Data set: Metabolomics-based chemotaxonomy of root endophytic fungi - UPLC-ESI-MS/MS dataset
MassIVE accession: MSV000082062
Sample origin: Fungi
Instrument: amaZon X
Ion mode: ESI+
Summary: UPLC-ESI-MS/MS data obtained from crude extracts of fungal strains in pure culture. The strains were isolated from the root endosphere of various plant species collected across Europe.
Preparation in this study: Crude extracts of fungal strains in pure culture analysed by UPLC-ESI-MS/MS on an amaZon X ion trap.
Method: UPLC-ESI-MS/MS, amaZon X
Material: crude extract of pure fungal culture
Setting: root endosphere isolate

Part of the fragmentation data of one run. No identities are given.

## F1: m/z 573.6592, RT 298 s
| mz | Abundance |
| --- | --- |
| 262.077 | 45 |
| 267.163 | 77 |
| 359.122 | 61 |
| 378.156 | 62 |
| 380.232 | 126 |
| 381.271 | 140 |
| 394.297 | 378 |
| 395.361 | 99 |
| 396.338 | 150 |
| 397.226 | 56 |
| 398.199 | 63 |
| 400.206 | 95 |
| 408.075 | 45 |
| 409.177 | 47 |
| 412.328 | 1000 |
| 413.340 | 378 |
| 414.316 | 341 |
| 440.315 | 46 |
| 443.223 | 81 |
| 456.341 | 55 |
| 509.056 | 54 |
| 510.994 | 50 |
| 526.172 | 77 |
| 528.123 | 62 |
| 539.259 | 47 |
| 540.116 | 52 |
| 541.166 | 116 |
| 542.074 | 99 |
| 544.195 | 59 |
| 554.181 | 289 |
| 555.190 | 280 |
| 556.037 | 130 |
| 556.281 | 163 |
| 556.968 | 55 |
| 557.234 | 127 |
| 558.294 | 207 |

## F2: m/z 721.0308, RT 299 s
| mz | Abundance |
| --- | --- |
| 394.310 | 39 |
| 396.334 | 94 |
| 397.306 | 41 |
| 412.302 | 724 |
| 413.321 | 465 |
| 414.334 | 620 |
| 415.328 | 108 |
| 517.492 | 33 |
| 574.321 | 604 |
| 575.312 | 346 |
| 576.302 | 1000 |
| 577.247 | 210 |
| 577.430 | 72 |
| 704.345 | 236 |
| 705.391 | 57 |

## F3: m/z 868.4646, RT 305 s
| mz | Abundance |
| --- | --- |
| 414.329 | 403 |
| 415.342 | 143 |
| 577.416 | 32 |
| 722.402 | 876 |
| 723.382 | 1000 |
| 724.344 | 291 |
| 850.648 | 43 |
| 866.563 | 907 |
| 866.902 | 65 |

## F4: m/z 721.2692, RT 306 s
| mz | Abundance |
| --- | --- |
| 396.314 | 55 |
| 398.342 | 43 |
| 412.374 | 65 |
| 413.281 | 35 |
| 414.310 | 497 |
| 415.303 | 128 |
| 574.413 | 89 |
| 575.367 | 66 |
| 576.329 | 1000 |
| 577.356 | 289 |
| 704.382 | 39 |

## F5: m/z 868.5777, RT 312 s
| mz | Abundance |
| --- | --- |
| 378.353 | 110 |
| 379.384 | 46 |
| 394.397 | 47 |
| 396.311 | 36 |
| 398.378 | 47 |
| 412.389 | 51 |
| 413.336 | 42 |
| 414.353 | 166 |
| 415.339 | 63 |
| 416.378 | 50 |
| 720.348 | 152 |
| 721.356 | 70 |
| 722.402 | 381 |
| 723.395 | 421 |
| 724.442 | 177 |
| 850.444 | 1000 |
| 851.445 | 507 |
| 852.427 | 68 |
| 866.577 | 636 |

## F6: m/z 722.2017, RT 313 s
| mz | Abundance |
| --- | --- |
| 378.324 | 185 |
| 379.325 | 96 |
| 396.418 | 90 |
| 397.279 | 39 |
| 398.307 | 90 |
| 414.323 | 588 |
| 415.377 | 257 |
| 416.411 | 52 |
| 576.340 | 1000 |
| 577.332 | 556 |
| 578.299 | 148 |
| 702.182 | 36 |
| 704.370 | 239 |
| 705.346 | 77 |
| 720.459 | 203 |

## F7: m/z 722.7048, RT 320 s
| mz | Abundance |
| --- | --- |
| 253.280 | 46 |
| 378.357 | 46 |
| 379.323 | 38 |
| 394.270 | 43 |
| 396.358 | 57 |
| 398.342 | 126 |
| 399.331 | 47 |
| 412.207 | 34 |
| 414.360 | 296 |
| 415.309 | 136 |
| 416.343 | 46 |
| 496.138 | 35 |
| 551.268 | 105 |
| 552.301 | 53 |
| 554.263 | 32 |
| 560.355 | 66 |
| 561.333 | 44 |
| 575.358 | 35 |
| 576.301 | 328 |
| 577.265 | 223 |
| 578.318 | 102 |
| 589.256 | 45 |
| 590.206 | 78 |
| 591.170 | 41 |
| 609.205 | 82 |
| 703.258 | 45 |
| 704.381 | 1000 |
| 705.328 | 651 |
| 706.372 | 138 |
| 707.260 | 36 |
| 720.412 | 663 |

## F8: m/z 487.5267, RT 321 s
| mz | Abundance |
| --- | --- |
| 176.119 | 81 |
| 249.241 | 56 |
| 258.216 | 50 |
| 259.189 | 41 |
| 263.196 | 43 |
| 264.143 | 52 |
| 273.181 | 49 |
| 275.167 | 39 |
| 276.163 | 47 |
| 277.268 | 41 |
| 278.172 | 43 |
| 281.262 | 46 |
| 291.131 | 101 |
| 292.160 | 63 |
| 293.160 | 52 |
| 294.144 | 71 |
| 296.174 | 41 |
| 304.169 | 71 |
| 322.150 | 39 |
| 332.182 | 60 |
| 387.202 | 42 |
| 389.202 | 48 |
| 410.243 | 41 |
| 435.232 | 45 |
| 438.263 | 47 |
| 441.229 | 41 |
| 451.222 | 148 |
| 452.197 | 44 |
| 453.264 | 97 |
| 456.210 | 90 |
| 457.230 | 51 |
| 467.185 | 46 |
| 468.184 | 109 |
| 469.235 | 1000 |
| 470.214 | 323 |
| 471.237 | 256 |

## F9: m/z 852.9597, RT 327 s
| mz | Abundance |
| --- | --- |
| 366.324 | 48 |
| 398.387 | 252 |
| 399.367 | 126 |
| 400.359 | 70 |
| 706.377 | 657 |
| 707.440 | 1000 |
| 708.419 | 359 |
| 709.431 | 47 |

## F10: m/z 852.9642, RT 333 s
| mz | Abundance |
| --- | --- |
| 398.338 | 321 |
| 399.350 | 129 |
| 400.393 | 67 |
| 706.384 | 850 |
| 707.394 | 1000 |
| 707.590 | 96 |
| 708.435 | 497 |
| 850.531 | 61 |

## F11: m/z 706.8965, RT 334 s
| mz | Abundance |
| --- | --- |
| 380.316 | 73 |
| 381.288 | 61 |
| 398.293 | 588 |
| 399.339 | 268 |
| 560.345 | 1000 |
| 561.382 | 707 |
| 562.362 | 326 |
| 591.217 | 62 |

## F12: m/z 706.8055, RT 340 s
| mz | Abundance |
| --- | --- |
| 380.357 | 102 |
| 381.328 | 88 |
| 385.309 | 55 |
| 398.296 | 911 |
| 399.303 | 347 |
| 400.354 | 150 |
| 484.333 | 39 |
| 560.335 | 1000 |
| 561.369 | 787 |
| 562.384 | 146 |
| 563.337 | 44 |
| 630.210 | 50 |
| 680.241 | 37 |
| 688.091 | 84 |
| 689.298 | 61 |

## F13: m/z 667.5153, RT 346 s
| mz | Abundance |
| --- | --- |
| 291.101 | 37 |
| 414.195 | 39 |
| 436.243 | 38 |
| 454.172 | 163 |
| 455.234 | 48 |
| 472.217 | 83 |
| 571.191 | 64 |
| 572.215 | 42 |
| 589.201 | 680 |
| 590.183 | 318 |
| 591.180 | 75 |
| 607.210 | 1000 |
| 608.218 | 441 |
| 609.169 | 108 |
| 634.106 | 36 |
| 648.143 | 47 |
| 649.208 | 104 |
| 650.232 | 67 |

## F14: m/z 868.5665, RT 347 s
| mz | Abundance |
| --- | --- |
| 398.316 | 59 |
| 399.327 | 45 |
| 412.256 | 33 |
| 706.395 | 162 |
| 707.420 | 119 |
| 708.426 | 54 |
| 722.415 | 175 |
| 723.421 | 146 |
| 724.366 | 85 |
| 848.371 | 52 |
| 850.313 | 72 |
| 850.518 | 37 |
| 851.398 | 43 |
| 864.585 | 77 |
| 865.583 | 292 |
| 866.558 | 1000 |

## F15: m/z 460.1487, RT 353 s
| mz | Abundance |
| --- | --- |
| 156.161 | 50 |
| 195.144 | 61 |
| 197.147 | 40 |
| 209.171 | 50 |
| 281.148 | 50 |
| 283.175 | 62 |
| 285.160 | 46 |
| 301.154 | 64 |
| 303.180 | 68 |
| 325.108 | 51 |
| 326.200 | 47 |
| 335.214 | 37 |
| 343.198 | 84 |
| 371.169 | 49 |
| 387.250 | 54 |
| 395.265 | 49 |
| 396.199 | 57 |
| 397.108 | 41 |
| 405.267 | 152 |
| 406.280 | 55 |
| 407.251 | 37 |
| 411.184 | 37 |
| 412.297 | 39 |
| 413.191 | 53 |
| 415.211 | 45 |
| 422.282 | 186 |
| 423.280 | 420 |
| 424.210 | 273 |
| 425.222 | 206 |
| 429.113 | 68 |
| 430.208 | 57 |
| 440.245 | 514 |
| 441.271 | 954 |
| 442.240 | 1000 |
| 443.216 | 399 |
| 444.213 | 103 |

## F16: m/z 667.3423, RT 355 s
| mz | Abundance |
| --- | --- |
| 280.094 | 40 |
| 344.126 | 41 |
| 408.224 | 41 |
| 426.229 | 37 |
| 436.210 | 56 |
| 437.241 | 35 |
| 440.186 | 84 |
| 448.180 | 33 |
| 454.247 | 75 |
| 455.078 | 35 |
| 472.236 | 96 |
| 490.167 | 53 |
| 556.211 | 46 |
| 571.211 | 41 |
| 588.296 | 35 |
| 589.210 | 300 |
| 590.196 | 66 |
| 605.209 | 68 |
| 606.298 | 33 |
| 607.220 | 1000 |
| 608.165 | 384 |
| 609.153 | 45 |
| 619.175 | 33 |
| 621.178 | 41 |
| 629.156 | 38 |
| 633.084 | 80 |
| 634.154 | 38 |
| 635.073 | 59 |
| 636.234 | 47 |
| 647.247 | 199 |
| 647.912 | 47 |
| 648.181 | 110 |
| 649.150 | 192 |
| 650.209 | 132 |
| 651.257 | 49 |
| 665.214 | 266 |

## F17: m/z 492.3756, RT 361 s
| mz | Abundance |
| --- | --- |
| 372.188 | 40 |
| 390.233 | 285 |
| 391.254 | 71 |
| 430.292 | 73 |
| 438.230 | 35 |
| 439.224 | 49 |
| 455.274 | 41 |
| 456.232 | 1000 |
| 456.865 | 32 |
| 457.247 | 263 |
| 458.225 | 35 |
| 473.233 | 96 |
| 474.210 | 973 |
| 475.189 | 271 |

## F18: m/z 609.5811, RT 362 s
| mz | Abundance |
| --- | --- |
| 207.137 | 106 |
| 291.173 | 156 |
| 311.135 | 98 |
| 400.116 | 120 |
| 412.154 | 186 |
| 412.991 | 108 |
| 420.173 | 129 |
| 428.347 | 93 |
| 429.245 | 197 |
| 431.170 | 100 |
| 438.140 | 330 |
| 456.248 | 321 |
| 474.200 | 625 |
| 493.162 | 162 |
| 498.142 | 97 |
| 499.133 | 104 |
| 507.083 | 155 |
| 545.075 | 182 |
| 546.196 | 135 |
| 548.224 | 1000 |
| 549.189 | 414 |
| 550.101 | 202 |
| 563.130 | 205 |
| 564.207 | 113 |
| 565.292 | 201 |
| 573.120 | 116 |
| 577.027 | 167 |
| 578.213 | 329 |
| 581.140 | 154 |
| 582.139 | 847 |
| 583.109 | 282 |
| 590.061 | 416 |
| 591.254 | 546 |
| 592.060 | 292 |
| 592.245 | 195 |
| 593.227 | 271 |

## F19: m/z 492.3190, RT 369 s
| mz | Abundance |
| --- | --- |
| 266.186 | 52 |
| 293.135 | 61 |
| 303.126 | 44 |
| 309.191 | 47 |
| 311.181 | 46 |
| 333.011 | 45 |
| 339.208 | 60 |
| 357.149 | 84 |
| 361.243 | 52 |
| 380.098 | 56 |
| 390.247 | 151 |
| 397.274 | 50 |
| 403.167 | 47 |
| 412.292 | 68 |
| 415.200 | 48 |
| 419.256 | 63 |
| 429.383 | 45 |
| 430.155 | 56 |
| 437.247 | 129 |
| 438.268 | 79 |
| 443.289 | 50 |
| 443.866 | 46 |
| 448.299 | 46 |
| 450.146 | 53 |
| 455.236 | 355 |
| 456.211 | 528 |
| 457.280 | 265 |
| 461.302 | 103 |
| 462.281 | 71 |
| 463.224 | 62 |
| 465.288 | 73 |
| 473.221 | 1000 |
| 473.826 | 52 |
| 474.210 | 899 |
| 475.237 | 442 |
| 476.152 | 118 |

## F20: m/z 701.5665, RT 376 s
| mz | Abundance |
| --- | --- |
| 252.141 | 92 |
| 337.269 | 161 |
| 385.154 | 397 |
| 460.176 | 93 |
| 496.232 | 147 |
| 497.178 | 121 |
| 506.171 | 132 |
| 507.152 | 105 |
| 522.257 | 97 |
| 524.294 | 675 |
| 525.312 | 284 |
| 528.179 | 109 |
| 546.231 | 99 |
| 623.184 | 179 |
| 637.312 | 138 |
| 639.259 | 136 |
| 641.271 | 408 |
| 642.183 | 209 |
| 646.273 | 151 |
| 652.221 | 89 |
| 654.219 | 121 |
| 656.205 | 103 |
| 663.274 | 162 |
| 664.239 | 133 |
| 665.311 | 235 |
| 667.227 | 160 |
| 668.282 | 95 |
| 670.207 | 257 |
| 671.293 | 134 |
| 672.234 | 115 |
| 681.264 | 867 |
| 682.241 | 882 |
| 683.232 | 1000 |
| 684.236 | 560 |
| 685.291 | 104 |
| 699.256 | 210 |

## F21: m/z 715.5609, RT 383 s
| mz | Abundance |
| --- | --- |
| 374.243 | 33 |
| 400.203 | 53 |
| 402.214 | 32 |
| 446.238 | 34 |
| 492.282 | 49 |
| 502.297 | 69 |
| 520.262 | 141 |
| 521.292 | 47 |
| 538.234 | 1000 |
| 539.234 | 334 |
| 540.274 | 39 |
| 598.186 | 68 |
| 599.227 | 30 |
| 655.282 | 142 |
| 656.325 | 54 |

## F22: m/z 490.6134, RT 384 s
| mz | Abundance |
| --- | --- |
| 278.177 | 49 |
| 280.159 | 47 |
| 282.167 | 33 |
| 289.188 | 54 |
| 307.152 | 114 |
| 308.135 | 38 |
| 320.177 | 70 |
| 322.230 | 63 |
| 325.123 | 39 |
| 411.209 | 40 |
| 412.213 | 46 |
| 418.217 | 47 |
| 426.259 | 94 |
| 427.253 | 38 |
| 430.271 | 30 |
| 436.199 | 236 |
| 437.218 | 104 |
| 444.226 | 54 |
| 454.201 | 943 |
| 455.184 | 320 |
| 456.248 | 81 |
| 471.206 | 41 |
| 472.210 | 1000 |
| 473.211 | 396 |
| 474.255 | 73 |

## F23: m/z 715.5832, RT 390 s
| mz | Abundance |
| --- | --- |
| 267.070 | 48 |
| 367.105 | 54 |
| 372.184 | 32 |
| 374.214 | 67 |
| 385.142 | 172 |
| 386.215 | 61 |
| 387.200 | 45 |
| 398.018 | 34 |
| 400.273 | 52 |
| 402.169 | 37 |
| 438.181 | 42 |
| 439.069 | 60 |
| 459.231 | 44 |
| 474.239 | 38 |
| 478.234 | 55 |
| 502.254 | 57 |
| 520.237 | 146 |
| 521.216 | 52 |
| 538.240 | 1000 |
| 539.221 | 348 |
| 540.178 | 81 |
| 555.990 | 97 |
| 556.299 | 42 |
| 556.597 | 59 |
| 557.060 | 195 |
| 598.162 | 50 |
| 654.294 | 35 |
| 655.302 | 42 |
| 678.274 | 44 |
| 679.265 | 35 |
| 695.320 | 76 |
| 696.219 | 159 |
| 697.218 | 137 |
| 698.194 | 86 |
| 699.204 | 36 |
| 713.284 | 47 |

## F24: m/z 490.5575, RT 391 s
| mz | Abundance |
| --- | --- |
| 227.240 | 55 |
| 229.137 | 54 |
| 263.130 | 63 |
| 266.167 | 54 |
| 281.139 | 93 |
| 322.305 | 64 |
| 333.192 | 61 |
| 343.155 | 56 |
| 357.239 | 58 |
| 373.189 | 62 |
| 374.236 | 80 |
| 390.200 | 57 |
| 409.295 | 57 |
| 410.262 | 54 |
| 419.349 | 74 |
| 426.234 | 132 |
| 427.222 | 57 |
| 428.211 | 130 |
| 435.249 | 77 |
| 436.234 | 114 |
| 437.227 | 193 |
| 438.241 | 275 |
| 439.269 | 90 |
| 443.252 | 94 |
| 444.292 | 102 |
| 447.225 | 83 |
| 453.271 | 348 |
| 454.220 | 535 |
| 455.256 | 431 |
| 456.231 | 561 |
| 457.242 | 94 |
| 459.285 | 58 |
| 471.260 | 777 |
| 472.205 | 1000 |
| 473.195 | 639 |
| 474.229 | 676 |

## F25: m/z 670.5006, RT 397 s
| mz | Abundance |
| --- | --- |
| 247.104 | 145 |
| 273.202 | 199 |
| 275.066 | 174 |
| 289.139 | 268 |
| 292.224 | 325 |
| 293.137 | 266 |
| 301.168 | 210 |
| 307.148 | 232 |
| 316.099 | 199 |
| 317.241 | 186 |
| 320.095 | 175 |
| 330.188 | 172 |
| 335.237 | 192 |
| 344.104 | 232 |
| 370.307 | 243 |
| 408.138 | 192 |
| 410.299 | 187 |
| 426.240 | 311 |
| 436.177 | 661 |
| 437.210 | 278 |
| 454.198 | 873 |
| 455.206 | 525 |
| 456.208 | 177 |
| 472.208 | 1000 |
| 473.204 | 286 |
| 475.213 | 191 |
| 490.144 | 176 |
| 501.188 | 157 |
| 509.325 | 202 |
| 610.240 | 266 |
| 611.231 | 326 |
| 634.096 | 150 |
| 635.359 | 181 |
| 651.303 | 637 |
| 652.200 | 894 |
| 653.201 | 247 |

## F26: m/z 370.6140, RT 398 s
| mz | Abundance |
| --- | --- |
| 147.170 | 113 |
| 154.156 | 381 |
| 197.107 | 192 |
| 207.084 | 127 |
| 209.074 | 163 |
| 211.148 | 129 |
| 212.022 | 116 |
| 215.146 | 188 |
| 216.235 | 141 |
| 217.094 | 193 |
| 219.084 | 97 |
| 227.147 | 149 |
| 239.105 | 182 |
| 241.240 | 593 |
| 245.059 | 147 |
| 247.053 | 105 |
| 256.272 | 102 |
| 258.084 | 142 |
| 268.178 | 100 |
| 281.096 | 176 |
| 294.053 | 112 |
| 306.177 | 154 |
| 307.104 | 162 |
| 309.272 | 101 |
| 311.152 | 156 |
| 313.179 | 135 |
| 321.147 | 130 |
| 323.083 | 1000 |
| 324.027 | 550 |
| 327.212 | 129 |
| 333.178 | 129 |
| 335.284 | 105 |
| 350.984 | 364 |
| 351.197 | 474 |
| 352.193 | 203 |
| 353.251 | 395 |

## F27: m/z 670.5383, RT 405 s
| mz | Abundance |
| --- | --- |
| 439.367 | 144 |
| 441.168 | 258 |
| 441.394 | 470 |
| 442.365 | 204 |
| 449.269 | 136 |
| 454.135 | 134 |
| 472.170 | 290 |
| 489.451 | 113 |
| 501.228 | 140 |
| 502.146 | 127 |
| 507.330 | 127 |
| 508.290 | 168 |
| 568.215 | 137 |
| 583.251 | 117 |
| 593.182 | 133 |
| 608.259 | 218 |
| 609.245 | 253 |
| 611.276 | 230 |
| 621.408 | 132 |
| 622.274 | 130 |
| 623.202 | 141 |
| 626.311 | 219 |
| 627.242 | 146 |
| 635.271 | 224 |
| 636.301 | 120 |
| 637.148 | 117 |
| 638.147 | 206 |
| 639.229 | 112 |
| 641.269 | 116 |
| 650.317 | 497 |
| 650.934 | 117 |
| 651.333 | 1000 |
| 652.279 | 957 |
| 653.292 | 946 |
| 654.264 | 215 |
| 668.375 | 212 |

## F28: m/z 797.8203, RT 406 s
| mz | Abundance |
| --- | --- |
| 535.103 | 369 |
| 536.243 | 340 |
| 539.043 | 244 |
| 548.136 | 986 |
| 557.135 | 342 |
| 561.147 | 612 |
| 562.302 | 245 |
| 574.162 | 297 |
| 587.161 | 342 |
| 588.089 | 572 |
| 589.156 | 718 |
| 590.219 | 327 |
| 602.078 | 892 |
| 603.083 | 286 |
| 631.141 | 238 |
| 643.221 | 515 |
| 644.125 | 367 |
| 665.285 | 225 |
| 717.266 | 243 |
| 723.278 | 311 |
| 735.296 | 395 |
| 736.295 | 312 |
| 737.176 | 277 |
| 760.218 | 257 |
| 765.138 | 289 |
| 766.231 | 472 |
| 767.204 | 241 |
| 769.086 | 1000 |
| 770.133 | 513 |
| 777.362 | 284 |
| 778.274 | 495 |
| 779.253 | 635 |
| 780.198 | 588 |
| 781.222 | 226 |
| 782.105 | 329 |
| 783.108 | 270 |

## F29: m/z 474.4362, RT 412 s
| mz | Abundance |
| --- | --- |
| 261.114 | 74 |
| 265.133 | 57 |
| 279.172 | 48 |
| 291.120 | 153 |
| 292.132 | 80 |
| 293.079 | 45 |
| 299.216 | 63 |
| 309.209 | 63 |
| 311.255 | 77 |
| 313.220 | 71 |
| 319.110 | 51 |
| 335.033 | 46 |
| 337.230 | 74 |
| 349.293 | 55 |
| 369.218 | 50 |
| 371.368 | 65 |
| 372.232 | 130 |
| 390.191 | 185 |
| 395.167 | 93 |
| 396.205 | 79 |
| 400.156 | 80 |
| 410.252 | 111 |
| 411.268 | 94 |
| 420.172 | 116 |
| 421.149 | 52 |
| 422.290 | 49 |
| 428.260 | 213 |
| 432.231 | 74 |
| 437.228 | 88 |
| 438.245 | 629 |
| 439.181 | 273 |
| 440.225 | 128 |
| 455.246 | 343 |
| 456.241 | 1000 |
| 457.203 | 497 |
| 458.227 | 385 |

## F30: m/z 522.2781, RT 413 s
| mz | Abundance |
| --- | --- |
| 265.086 | 33 |
| 343.203 | 50 |
| 360.204 | 60 |
| 388.206 | 1000 |
| 388.658 | 46 |
| 389.223 | 237 |
| 406.247 | 407 |
| 407.171 | 113 |
| 407.701 | 66 |
| 411.282 | 40 |
| 426.203 | 113 |
| 433.193 | 48 |
| 440.232 | 116 |
| 441.255 | 37 |
| 444.185 | 221 |
| 445.182 | 48 |
| 460.192 | 54 |
| 461.229 | 58 |
| 462.200 | 95 |
| 463.200 | 35 |
| 468.159 | 115 |
| 469.256 | 48 |
| 485.253 | 43 |
| 486.145 | 138 |
| 487.295 | 91 |
| 489.254 | 34 |
| 490.187 | 38 |
| 502.255 | 35 |
| 503.307 | 256 |
| 504.140 | 752 |
| 505.100 | 218 |
| 505.387 | 98 |
| 506.107 | 35 |
